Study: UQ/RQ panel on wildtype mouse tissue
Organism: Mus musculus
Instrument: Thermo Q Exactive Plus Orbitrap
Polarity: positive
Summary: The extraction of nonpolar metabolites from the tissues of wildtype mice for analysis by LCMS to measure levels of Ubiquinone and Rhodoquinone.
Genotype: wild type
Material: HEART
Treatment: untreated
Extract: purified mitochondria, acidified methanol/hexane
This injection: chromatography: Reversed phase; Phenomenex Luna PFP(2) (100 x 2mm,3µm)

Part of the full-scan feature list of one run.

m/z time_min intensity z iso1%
828.543 0.81 1.6e4 - -
642.267 0.81 6.0e4 1 36
636.319 0.81 2.0e4 - -
634.235 0.81 1.8e4 1 37
812.542 0.82 7.6e4 - -
628.283 0.82 4.4e4 1 39
701.524 0.82 1.9e4 - -
660.487 0.82 1.6e4 - -
744.550 0.82 4.8e4 1 35
864.566 0.82 1.7e4 - -
817.696 0.82 2.0e4 - -
700.522 0.83 4.3e4 - -
882.615 0.83 1.7e4 - -
884.604 0.83 2.6e4 - -
885.580 0.84 2.0e4 - -
828.538 0.84 1.9e4 - -
616.464 0.84 2.2e4 - -
604.290 0.84 1.9e4 - -
638.291 0.84 3.0e4 - -
657.496 0.84 1.7e4 1 58
656.491 0.85 4.2e4 - -
640.071 0.86 2.4e4 1 47
612.461 0.86 2.5e4 - -
612.466 0.87 2.5e4 1 35
617.422 0.87 2.3e4 - -
623.326 0.88 1.7e4 - -
882.621 0.89 1.9e4 - -
623.319 0.89 1.6e4 - -
834.614 0.89 2.5e4 - -
816.684 0.89 4.5e4 - -
834.243 0.90 2.1e4 - -
610.174 0.91 2.2e4 - -
692.530 0.91 1.8e4 - -
931.518 0.91 1.9e4 - -
908.656 0.92 1.8e4 - -
742.540 0.92 2.3e4 - -
764.529 0.92 1.6e4 - -
864.632 0.93 3.7e4 - -
854.582 0.94 2.6e4 - -
702.512 0.94 1.7e4 - -
